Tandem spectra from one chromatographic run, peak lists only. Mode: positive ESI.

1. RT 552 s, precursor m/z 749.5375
[126.0219, 2]
[133.1040, 2]
[147.1160, 3]
[161.1317, 3]
[165.0882, 3]
[171.1005, 3]
[255.2111, 6]
[291.1553, 2]
[419.2513, 2]
[449.3140, 2]
[464.2849, 5]
[495.3683, 2]
[537.4625, 3]
[676.5648, 6]
[694.5769, 12]
[705.4834, 2]
[736.5983, 4]
[746.4748, 10]
[746.5187, 7]
[747.4703, 18]
[749.5402, 100]

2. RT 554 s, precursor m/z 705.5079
[137.1309, 3]
[184.0742, 86]
[226.9518, 4]
[264.2694, 4]
[265.2720, 4]
[347.2198, 4]
[449.2263, 4]
[503.2911, 4]
[534.5198, 10]
[540.4614, 4]
[549.3648, 4]
[702.4746, 10]
[703.4722, 23]
[705.5139, 100]

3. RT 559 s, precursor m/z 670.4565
[91.0561, 2]
[147.1172, 2]
[165.0919, 3]
[177.1255, 2]
[193.1242, 2]
[207.1072, 2]
[283.2598, 3]
[300.2892, 2]
[311.2982, 6]
[312.3000, 4]
[365.2032, 2]
[369.1998, 2]
[401.2305, 5]
[483.3455, 2]
[627.4534, 2]
[667.4262, 7]
[667.4540, 8]
[668.4660, 4]
[670.4564, 100]

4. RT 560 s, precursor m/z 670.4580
[119.0847, 1]
[125.0970, 2]
[149.0978, 1]
[283.2615, 2]
[299.2634, 1]
[300.2845, 2]
[311.2968, 4]
[312.3008, 1]
[401.2228, 2]
[563.3795, 2]
[667.4213, 5]
[667.4602, 7]
[668.4471, 1]
[670.4558, 100]

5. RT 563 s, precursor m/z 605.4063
[163.1109, 5]
[165.0922, 5]
[179.1074, 5]
[183.1071, 5]
[191.1039, 5]
[249.1125, 8]
[333.2093, 7]
[337.2064, 5]
[349.1632, 6]
[449.3271, 12]
[450.3325, 8]
[491.3393, 11]
[602.4043, 10]
[602.4683, 5]
[602.5980, 6]
[603.4222, 49]
[603.8846, 5]
[605.4054, 100]

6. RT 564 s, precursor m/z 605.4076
[123.1155, 5]
[151.1141, 7]
[181.0872, 6]
[200.9532, 6]
[237.1158, 5]
[283.2727, 8]
[311.1859, 5]
[333.1987, 6]
[349.1699, 9]
[449.3230, 21]
[450.3230, 6]
[602.4173, 9]
[603.4130, 43]
[605.4055, 100]

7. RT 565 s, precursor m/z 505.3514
[137.0919, 1]
[184.8883, 2]
[223.1281, 1]
[249.1098, 1]
[277.1419, 2]
[445.3743, 1]
[503.3351, 4]
[505.3510, 100]

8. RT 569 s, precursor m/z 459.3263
[121.0625, 5]
[275.2718, 4]
[388.2544, 4]
[401.2242, 4]
[423.3102, 5]
[456.3456, 16]
[457.3148, 5]
[457.3546, 5]
[459.3262, 100]

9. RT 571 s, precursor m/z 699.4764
[112.0755, 2]
[123.0427, 2]
[140.0703, 1]
[153.0926, 1]
[166.0948, 1]
[168.1104, 2]
[183.1039, 1]
[184.0737, 9]
[228.1253, 1]
[253.1407, 1]
[306.2731, 2]
[387.2463, 7]
[401.2312, 13]
[664.9341, 2]
[678.5825, 6]
[679.5844, 4]
[696.4843, 3]
[696.5946, 2]
[696.6546, 1]
[697.4011, 2]
[697.4584, 7]
[699.4766, 100]

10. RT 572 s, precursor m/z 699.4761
[109.0991, 1]
[112.0763, 2]
[123.0440, 1]
[137.0614, 1]
[141.0896, 1]
[175.1295, 1]
[184.0735, 9]
[195.0056, 1]
[207.1108, 1]
[209.0827, 1]
[306.2774, 2]
[311.2912, 1]
[387.2478, 3]
[388.2506, 1]
[399.2071, 1]
[400.2130, 1]
[401.2339, 6]
[402.2426, 2]
[405.2184, 2]
[664.4292, 1]
[678.5877, 6]
[679.4556, 1]
[679.5842, 2]
[680.5923, 3]
[696.4886, 2]
[696.5891, 1]
[697.4592, 5]
[697.5874, 1]
[699.4762, 100]

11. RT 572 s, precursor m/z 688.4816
[117.0905, 44]
[121.0997, 12]
[181.0829, 19]
[181.1253, 12]
[195.1014, 18]
[209.0796, 44]
[233.1788, 12]
[256.1616, 13]
[267.1217, 15]
[329.1581, 13]
[331.2008, 16]
[371.2432, 22]
[387.2507, 20]
[389.2533, 63]
[447.2914, 26]
[465.3609, 12]
[483.3640, 14]
[503.3300, 18]
[504.3292, 13]
[505.3434, 61]
[506.3427, 11]
[520.5014, 17]
[539.3436, 12]
[545.3538, 11]
[563.3801, 31]
[619.4057, 12]
[679.4670, 16]
[685.4635, 73]
[686.4442, 100]
[686.9547, 25]

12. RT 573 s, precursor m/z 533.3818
[119.0824, 3]
[133.0997, 3]
[149.0971, 3]
[223.0955, 3]
[239.1307, 3]
[249.1134, 4]
[530.3589, 3]
[530.4171, 3]
[531.3648, 62]
[531.4421, 7]
[533.3817, 100]

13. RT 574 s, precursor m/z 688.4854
[80.9460, 14]
[99.0810, 19]
[101.0938, 15]
[117.0906, 42]
[123.0419, 16]
[151.1091, 14]
[157.1019, 15]
[171.1015, 29]
[175.1309, 41]
[195.0015, 17]
[209.0798, 29]
[211.0929, 25]
[227.1266, 33]
[301.2161, 14]
[329.1580, 16]
[333.1706, 16]
[387.2469, 17]
[389.2408, 36]
[431.2038, 15]
[435.1969, 21]
[437.2173, 44]
[447.2936, 43]
[448.2921, 20]
[449.2920, 15]
[483.3674, 15]
[503.3306, 30]
[505.3501, 100]
[506.3440, 19]
[520.5104, 20]
[547.3648, 16]
[563.3881, 23]
[622.4156, 15]
[633.4240, 19]
[679.4551, 33]
[685.4497, 87]
[686.4625, 40]

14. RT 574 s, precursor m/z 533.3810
[109.0668, 3]
[119.0856, 4]
[123.0450, 3]
[189.1658, 3]
[195.0993, 3]
[393.2954, 4]
[473.3624, 5]
[530.3542, 4]
[531.3678, 72]
[533.3812, 100]

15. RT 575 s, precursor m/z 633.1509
[123.0424, 3]
[179.1033, 2]
[225.0603, 2]
[287.0057, 2]
[299.0650, 2]
[301.0619, 3]
[317.1717, 3]
[349.1662, 2]
[355.0708, 2]
[356.0668, 2]
[357.0670, 6]
[433.2141, 2]
[489.3567, 2]
[571.3989, 2]
[575.3857, 2]
[617.3878, 2]
[630.4048, 4]
[630.4682, 3]
[630.5972, 3]
[631.4247, 15]
[633.1498, 100]

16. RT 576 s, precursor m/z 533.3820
[195.1015, 7]
[209.0823, 5]
[249.1100, 6]
[282.2819, 5]
[342.3117, 6]
[531.2802, 4]
[531.3700, 100]
[533.3821, 82]

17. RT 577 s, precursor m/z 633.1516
[121.1022, 2]
[137.0984, 2]
[167.0623, 2]
[181.0858, 2]
[223.0656, 5]
[224.0656, 2]
[225.0667, 2]
[250.2538, 3]
[264.2720, 4]
[285.0108, 4]
[286.0103, 2]
[299.0591, 2]
[300.0606, 2]
[307.1800, 2]
[311.2921, 4]
[318.1750, 2]
[333.1675, 2]
[333.2024, 2]
[349.1624, 2]
[356.0695, 2]
[357.0668, 5]
[435.3112, 2]
[449.3217, 2]
[475.3784, 2]
[477.3553, 2]
[573.3640, 2]
[630.4019, 5]
[630.4501, 4]
[630.6038, 2]
[631.4182, 26]
[633.1519, 100]

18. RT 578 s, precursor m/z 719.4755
[184.0737, 76]
[184.8888, 6]
[193.0820, 8]
[264.2686, 12]
[306.2790, 7]
[405.2012, 5]
[405.2250, 6]
[418.2315, 6]
[437.2113, 8]
[449.3249, 9]
[531.3667, 15]
[532.3652, 6]
[546.5170, 6]
[549.3572, 5]
[551.3998, 18]
[552.3887, 7]
[577.5144, 8]
[579.5289, 6]
[700.5009, 6]
[716.4470, 8]
[716.4911, 15]
[716.5636, 6]
[717.5006, 47]
[719.4716, 100]

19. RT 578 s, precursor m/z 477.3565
[105.0678, 3]
[121.0633, 3]
[184.8903, 7]
[197.0817, 5]
[219.0979, 3]
[224.1409, 3]
[242.8481, 4]
[475.3395, 5]
[477.3554, 100]

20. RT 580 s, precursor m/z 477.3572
[123.0428, 2]
[184.8878, 4]
[359.2221, 3]
[475.3294, 6]
[475.4063, 5]
[477.3544, 100]

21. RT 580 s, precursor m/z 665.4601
[151.0761, 4]
[165.0874, 5]
[211.0947, 8]
[254.2442, 4]
[268.2661, 6]
[282.2829, 5]
[283.2644, 6]
[284.8182, 6]
[291.1180, 5]
[291.1977, 4]
[309.2781, 4]
[311.2950, 41]
[312.3027, 10]
[335.1846, 4]
[382.3492, 5]
[407.2397, 4]
[409.2229, 5]
[477.3557, 9]
[495.4836, 4]
[650.6514, 5]
[662.4440, 29]
[662.5870, 5]
[662.9429, 20]
[663.4544, 42]
[663.6016, 6]
[665.4630, 100]

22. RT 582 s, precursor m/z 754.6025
[121.0653, 8]
[123.1134, 6]
[133.1013, 6]
[135.1160, 6]
[140.0718, 7]
[147.0801, 6]
[147.1145, 9]
[149.0949, 9]
[161.0976, 11]
[161.1324, 9]
[165.0912, 10]
[178.1242, 15]
[179.1099, 10]
[182.1166, 6]
[184.0733, 15]
[184.8890, 8]
[215.1809, 9]
[229.2021, 8]
[255.2110, 63]
[256.2120, 12]
[333.2091, 6]
[537.4688, 11]
[538.4792, 9]
[647.5438, 31]
[648.5379, 12]
[676.5599, 27]
[678.5741, 10]
[694.5782, 100]
[695.5803, 60]
[696.5909, 32]
[697.5928, 12]
[736.5858, 17]
[737.5911, 7]
[751.5027, 32]
[752.5170, 27]
[754.6000, 79]

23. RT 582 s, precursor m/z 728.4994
[117.0927, 2]
[123.0439, 2]
[153.0949, 2]
[184.0744, 37]
[185.0840, 2]
[195.0005, 2]
[307.1504, 2]
[346.7905, 2]
[401.2250, 3]
[409.2300, 2]
[428.2399, 2]
[429.2600, 3]
[533.3831, 2]
[668.5821, 3]
[685.4291, 2]
[689.7157, 3]
[724.9719, 4]
[725.4012, 2]
[725.4904, 9]
[725.8239, 4]
[726.1691, 3]
[726.4929, 6]
[728.4973, 100]

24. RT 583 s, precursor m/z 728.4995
[86.0955, 1]
[184.0734, 28]
[255.0812, 1]
[255.2130, 1]
[267.1156, 1]
[357.1870, 1]
[401.2315, 2]
[429.2635, 1]
[668.5565, 2]
[685.4354, 2]
[724.9620, 3]
[725.3887, 2]
[725.4796, 4]
[725.5732, 2]
[726.1718, 1]
[726.4929, 2]
[728.4982, 100]

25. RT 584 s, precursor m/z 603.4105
[109.0983, 4]
[293.2951, 4]
[321.1703, 7]
[321.3245, 7]
[348.2611, 4]
[489.3296, 5]
[600.4167, 5]
[600.5852, 42]
[600.6712, 4]
[601.4088, 15]
[601.4464, 16]
[601.5874, 14]
[603.4099, 100]

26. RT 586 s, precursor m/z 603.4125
[123.0410, 5]
[173.1010, 8]
[211.0891, 5]
[293.2978, 9]
[313.2675, 4]
[319.3060, 5]
[321.3253, 13]
[322.3281, 4]
[335.2583, 4]
[411.3623, 6]
[427.3514, 5]
[600.4191, 6]
[600.5878, 44]
[601.2973, 6]
[601.4159, 16]
[601.4833, 11]
[601.5861, 19]
[603.4075, 100]

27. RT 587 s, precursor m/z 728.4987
[117.0907, 1]
[171.0998, 1]
[184.0737, 13]
[195.0022, 1]
[211.0981, 1]
[227.1300, 1]
[237.1148, 1]
[337.0925, 1]
[389.2638, 1]
[401.2312, 1]
[411.1852, 1]
[554.4854, 1]
[668.5629, 1]
[685.4289, 1]
[691.5060, 1]
[725.5024, 1]
[725.8281, 2]
[726.4839, 1]
[728.4976, 100]

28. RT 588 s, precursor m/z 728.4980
[123.0435, 1]
[123.0810, 1]
[149.0954, 1]
[184.0735, 16]
[197.0830, 1]
[227.1284, 1]
[237.1490, 1]
[321.2402, 1]
[329.1617, 1]
[335.1762, 1]
[337.1067, 1]
[389.2491, 1]
[446.7137, 1]
[668.5714, 1]
[685.4341, 1]
[725.4351, 1]
[725.4872, 1]
[725.8318, 1]
[726.1674, 2]
[726.5064, 1]
[728.4977, 100]

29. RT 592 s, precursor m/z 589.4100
[184.8886, 5]
[333.1678, 9]
[558.0173, 3]
[586.5905, 3]
[587.4031, 9]
[587.4515, 4]
[587.5486, 52]
[589.4084, 100]

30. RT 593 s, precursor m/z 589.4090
[181.0848, 3]
[195.0975, 3]
[310.3117, 3]
[331.1510, 4]
[333.1689, 6]
[558.0249, 4]
[586.0474, 3]
[587.3915, 7]
[587.4669, 4]
[587.5493, 74]
[589.4079, 100]

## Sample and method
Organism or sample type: Homo sapiens
MS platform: maXis
Preparation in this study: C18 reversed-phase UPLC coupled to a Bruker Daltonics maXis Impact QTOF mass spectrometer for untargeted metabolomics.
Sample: method: C18 RP-UPLC, Bruker maXis Impact
Data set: ONR Fecal match - ONR Plasma match
Repository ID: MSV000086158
